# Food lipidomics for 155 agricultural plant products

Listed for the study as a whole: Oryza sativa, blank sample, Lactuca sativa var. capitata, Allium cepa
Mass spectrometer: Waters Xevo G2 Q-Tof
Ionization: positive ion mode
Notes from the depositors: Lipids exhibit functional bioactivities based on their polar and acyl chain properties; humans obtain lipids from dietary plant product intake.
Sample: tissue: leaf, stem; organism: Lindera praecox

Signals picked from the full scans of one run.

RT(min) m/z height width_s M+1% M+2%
2.08 583.4120 8.9e2 5 - -
2.08 331.2273 8.0e2 8 - -
2.08 285.2294 5.0e2 3 - -
2.08 698.4386 4.1e2 3 - -
2.08 169.1351 3.3e2 2 - -
2.09 435.2903 3.8e2 2 - -
2.09 718.4603 9.1e2 3 - -
2.09 285.2199 8.6e2 2 - -
2.09 730.4648 7.1e2 3 51 -
2.09 331.2845 6.6e2 2 - -
2.09 497.3300 6.2e2 2 - -
2.09 171.1534 5.1e2 2 - -
2.09 603.4200 3.7e2 2 - -
2.09 620.4423 7.2e2 2 - -
2.09 570.4165 4.4e2 3 - -
2.09 1343.7350 3.1e2 2 - -
2.10 259.2072 1.2e3 3 - -
2.10 324.2915 9.6e2 3 25 -
2.10 599.4008 5.2e2 3 - -
2.10 1344.0507 3.5e2 2 - -
2.10 347.2239 2.9e2 2 - -
2.10 221.1923 1.3e3 1 - -
2.10 163.1474 8.9e2 2 - -
2.10 222.1919 3.1e2 2 - -
2.11 584.4260 7.8e2 4 - -
2.11 304.2026 4.3e2 3 - -
2.11 517.3408 4.2e2 2 - -
2.11 1008.2845 3.7e2 3 - -
2.11 814.5174 3.6e2 2 - -
2.11 547.3404 7.1e2 4 - -
2.11 515.3143 6.9e2 1 - -
2.11 617.4206 4.3e2 2 - -
2.12 557.4178 3.1e2 2 - -
2.12 507.3496 9.7e2 6 - -
2.12 204.1818 7.6e2 3 - -
2.12 331.2910 5.8e2 2 - -
2.12 287.1620 5.1e2 3 - -
2.13 309.2396 1.5e3 4 - -
2.13 369.2989 6.8e2 2 - -
2.13 497.3388 5.5e2 3 - -
